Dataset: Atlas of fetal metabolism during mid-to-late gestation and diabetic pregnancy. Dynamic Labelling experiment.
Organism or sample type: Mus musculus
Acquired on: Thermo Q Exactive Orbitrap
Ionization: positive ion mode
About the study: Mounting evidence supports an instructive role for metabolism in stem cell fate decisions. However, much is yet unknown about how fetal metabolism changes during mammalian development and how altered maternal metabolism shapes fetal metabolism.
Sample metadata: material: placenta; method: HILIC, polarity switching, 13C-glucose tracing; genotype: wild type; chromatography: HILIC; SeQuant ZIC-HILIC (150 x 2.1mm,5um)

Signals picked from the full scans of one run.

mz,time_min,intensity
295.149,9.29,1.1e4
596.059,9.29,9.0e3
596.309,9.29,8.6e3
794.576,9.29,7.9e3
99.044,9.29,7.8e3
470.954,9.29,7.5e3
212.127,9.29,7.2e3
333.057,9.29,7.0e3
280.262,9.29,5.5e3
953.088,9.29,5.3e3
314.179,9.29,4.9e3
160.901,9.29,4.6e3
551.964,9.35,5.9e4
291.154,9.35,4.3e4
315.184,9.35,4.1e4
426.989,9.35,3.9e4
343.190,9.35,3.2e4
262.138,9.35,3.0e4
573.946,9.35,2.8e4
448.971,9.35,1.8e4
97.029,9.35,1.7e4
595.930,9.35,1.5e4
596.184,9.35,1.1e4
545.957,9.35,1.1e4
520.251,9.35,1.1e4
312.174,9.35,1.0e4
299.084,9.35,9.9e3
671.922,9.35,9.6e3
794.407,9.35,7.6e3
137.132,9.35,5.7e3
84.081,9.35,5.3e3
157.085,9.35,4.2e3
290.145,9.40,5.0e4
827.751,9.40,3.8e4
192.050,9.40,3.6e4
621.066,9.40,3.2e4
263.086,9.40,1.4e4
174.039,9.40,6.3e3
176.037,9.40,5.4e3
993.704,9.46,7.0e4
621.567,9.46,6.9e4
667.226,9.46,5.0e4
209.068,9.46,4.1e4
325.111,9.46,3.7e4
994.104,9.46,3.3e4
621.818,9.46,2.7e4
112.114,9.46,2.3e4
487.164,9.46,2.1e4
649.216,9.46,2.1e4
831.749,9.46,1.8e4
226.904,9.46,1.6e4
831.582,9.46,1.4e4
705.181,9.46,1.3e4
832.082,9.46,1.2e4
900.295,9.46,1.0e4
809.164,9.46,9.5e3
342.138,9.46,7.8e3
998.099,9.46,7.8e3
78.881,9.46,7.3e3
666.242,9.46,4.9e3
146.925,9.46,3.9e3
828.420,9.52,8.0e4
993.503,9.52,7.7e4
193.094,9.52,7.4e4
709.645,9.52,6.5e4
993.302,9.52,5.5e4
710.504,9.52,5.4e4
993.904,9.52,5.2e4
744.079,9.52,5.2e4
236.072,9.52,4.6e4
144.927,9.52,4.5e4
186.911,9.52,3.6e4
993.101,9.52,2.2e4
156.948,9.52,1.6e4
621.942,9.52,1.6e4
144.993,9.52,1.5e4
220.924,9.52,1.4e4
711.189,9.52,1.3e4
274.909,9.52,1.2e4
372.543,9.52,9.7e3
242.906,9.52,9.0e3
234.064,9.52,8.7e3
997.698,9.52,8.0e3
160.966,9.52,8.0e3
78.897,9.52,6.4e3
250.891,9.52,6.2e3
163.060,9.52,6.1e3
276.154,9.57,6.0e4
304.160,9.57,4.8e4
445.163,9.57,2.6e4
234.917,9.57,2.0e4
146.165,9.57,1.7e4
168.946,9.57,1.5e4
216.065,9.57,1.0e4
234.066,9.57,7.1e3
997.899,9.57,7.1e3
266.896,9.57,6.1e3
335.156,9.57,4.7e3
404.024,9.64,5.3e4
230.963,9.64,2.7e4
